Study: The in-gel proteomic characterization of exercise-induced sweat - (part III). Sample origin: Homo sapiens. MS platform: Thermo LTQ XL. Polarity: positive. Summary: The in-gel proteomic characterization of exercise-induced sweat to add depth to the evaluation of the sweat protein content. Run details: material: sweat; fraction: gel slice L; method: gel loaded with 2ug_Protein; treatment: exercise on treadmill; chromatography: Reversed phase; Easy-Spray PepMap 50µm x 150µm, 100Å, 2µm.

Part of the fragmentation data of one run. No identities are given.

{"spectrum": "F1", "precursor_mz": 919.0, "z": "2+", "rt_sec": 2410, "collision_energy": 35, "mz": [378.2,674.3,721.5,730.7,787.3,800.5,888.3,895.3,896.6,897.3,900.1,901.0,901.8,904.4,931.6,1037.7,1042.7,1059.8,1060.7,1138.7,1172.7,1259.9,1260.8,1346.8,1347.9,1413.9,1459.9,1528.0], "I": [9.2,8.4,7.8,13.9,24.0,13.2,9.3,8.8,8.8,16.1,7.1,17.2,11.0,8.1,9.4,24.4,13.4,100.0,23.1,9.4,10.4,17.3,8.9,53.9,16.6,8.8,13.2,9.9]}

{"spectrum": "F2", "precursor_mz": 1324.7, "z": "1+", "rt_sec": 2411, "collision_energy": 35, "mz": [467.3,571.4,614.6,642.2,681.4,682.5,699.4,711.0,711.7,728.5,810.6,873.7,891.5,909.6,997.4,1002.8,1019.7,1020.7,1037.6,1143.7,1150.7,1160.4,1178.6,1288.9,1296.7,1305.7,1306.8,1307.8], "I": [3.9,10.5,3.5,3.3,3.5,5.0,15.9,3.6,4.8,8.4,9.6,4.0,10.3,4.8,5.5,3.4,7.5,21.2,100.0,3.9,14.4,7.3,6.9,3.9,3.8,5.6,26.5,23.6]}

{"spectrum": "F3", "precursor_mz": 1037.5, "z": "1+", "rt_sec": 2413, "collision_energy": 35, "mz": [424.3,467.2,553.3,554.4,569.2,571.4,614.4,642.5,664.4,682.4,699.5,711.4,716.5,728.5,809.8,810.6,827.6,846.6,873.5,874.5,891.6,909.6,924.7,970.7,1002.7,1019.0,1019.7,1020.7], "I": [11.6,10.5,8.6,8.9,8.9,25.4,20.4,11.1,20.5,10.6,37.9,25.0,11.8,21.5,17.4,35.6,11.4,9.2,17.2,27.9,58.8,30.5,13.8,11.9,13.3,20.7,68.8,100.0]}

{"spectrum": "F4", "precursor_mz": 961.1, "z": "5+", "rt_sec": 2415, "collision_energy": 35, "mz": [746.7,898.8,903.4,911.2,928.1,928.9,929.8,938.8,942.9,943.6,944.7,1041.5,1074.8,1076.8,1079.2,1123.1,1139.9,1144.2,1147.8,1148.4,1149.9,1171.9,1199.5,1204.1,1205.2,1237.0,1266.1,1303.9], "I": [4.6,3.4,22.4,6.1,3.1,5.1,5.2,2.8,7.8,5.5,2.7,4.9,5.0,2.9,5.1,3.4,2.6,15.0,2.6,17.2,2.6,3.4,4.4,100.0,2.8,6.8,4.3,3.5]}

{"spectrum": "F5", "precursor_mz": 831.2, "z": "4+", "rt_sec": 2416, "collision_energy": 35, "mz": [379.9,597.0,653.4,661.8,758.5,759.6,773.1,773.7,798.3,813.6,814.4,815.3,816.2,817.0,818.0,818.8,932.6,944.1,947.8,948.6,1001.6,1002.4,1058.2,1059.0,1060.9,1069.5,1240.6,1284.3], "I": [14.8,16.6,16.8,14.5,43.2,21.8,33.9,17.5,23.2,14.9,28.0,13.8,20.2,18.8,12.8,100.0,16.2,14.9,13.5,13.7,52.1,64.1,24.0,23.8,14.1,22.4,14.5,19.2]}

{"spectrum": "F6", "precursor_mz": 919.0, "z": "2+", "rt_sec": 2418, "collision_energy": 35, "mz": [378.3,647.5,721.5,730.6,772.7,787.3,800.6,846.4,885.9,897.0,900.6,901.4,902.6,931.6,1037.8,1041.7,1042.7,1059.8,1060.7,1138.8,1172.8,1259.7,1329.9,1346.8,1347.9,1413.9,1460.0,1691.0], "I": [8.5,10.2,8.4,13.5,9.9,15.5,11.5,8.5,8.0,19.9,7.2,18.5,7.2,9.3,17.0,8.6,12.6,100.0,21.0,10.3,13.5,19.4,9.2,61.1,17.6,8.3,13.3,7.6]}

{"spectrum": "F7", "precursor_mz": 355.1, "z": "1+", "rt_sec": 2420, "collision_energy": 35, "mz": [267.0,285.0,337.1,339.2], "I": [100.0,17.7,6.8,5.3]}

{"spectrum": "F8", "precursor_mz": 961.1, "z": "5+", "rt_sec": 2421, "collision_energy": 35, "mz": [539.0,604.0,746.8,903.5,911.4,928.2,939.1,941.9,943.7,1041.9,1075.6,1076.6,1117.7,1143.9,1144.6,1148.6,1151.9,1168.9,1171.8,1198.4,1199.4,1200.2,1203.9,1204.6,1205.9,1237.0,1266.7,1304.2], "I": [4.4,4.3,6.7,39.7,4.9,6.3,4.6,5.3,4.5,4.8,4.3,4.5,4.1,12.4,9.5,33.1,4.4,4.1,4.2,4.9,6.1,4.1,99.0,100.0,4.6,9.8,4.2,8.9]}

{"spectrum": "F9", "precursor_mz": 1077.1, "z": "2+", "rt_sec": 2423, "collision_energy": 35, "mz": [583.6,793.6,864.4,865.5,882.5,900.6,935.6,936.6,953.4,954.5,956.9,962.6,971.4,972.5,1032.9,1058.9,1059.6,1182.8,1183.9,1253.8,1255.0,1342.8,1360.6,1473.9,1475.1,1570.7,1588.9,1894.8], "I": [5.4,12.8,7.1,3.8,12.9,9.2,13.3,5.0,31.7,8.3,3.7,4.5,19.7,5.5,6.6,9.4,10.6,100.0,29.2,37.4,9.9,4.2,6.3,10.3,6.1,5.4,8.7,5.1]}

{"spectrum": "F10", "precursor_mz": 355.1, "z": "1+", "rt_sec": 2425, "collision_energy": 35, "mz": [267.1,269.0,284.4,285.0,336.3,337.1,339.2], "I": [100.0,2.0,3.3,16.0,2.0,5.8,4.1]}

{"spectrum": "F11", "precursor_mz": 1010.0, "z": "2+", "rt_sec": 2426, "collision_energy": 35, "mz": [780.8,837.1,837.9,846.8,912.5,932.5,933.6,937.0,942.5,943.1,944.0,945.7,951.8,963.3,977.6,978.4,991.0,991.6,992.4,1046.8,1107.6,1154.2,1201.7,1283.7,1412.9,1413.6,1414.2,1531.9], "I": [2.7,6.9,2.3,2.6,3.4,2.8,3.7,4.5,80.0,100.0,2.4,2.3,8.7,2.4,6.9,6.1,3.9,4.7,4.2,4.6,3.9,2.3,2.4,2.4,2.4,6.3,2.9,4.2]}

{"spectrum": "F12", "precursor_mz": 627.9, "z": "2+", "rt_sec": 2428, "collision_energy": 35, "mz": [247.3,311.1,375.3,463.9,488.4,507.3,513.1,563.3,568.1,595.7,601.4,604.8,605.8,607.0,609.2,610.1,611.5,618.2,619.0,730.5,749.4,767.5,843.8,862.6,880.6,944.7,1008.5,1107.8], "I": [34.3,21.0,61.3,19.5,34.3,15.6,14.0,17.7,16.5,18.8,41.2,39.9,25.5,22.2,98.0,47.5,19.5,18.3,58.0,43.8,15.8,29.7,16.3,51.4,89.8,52.0,94.9,100.0]}
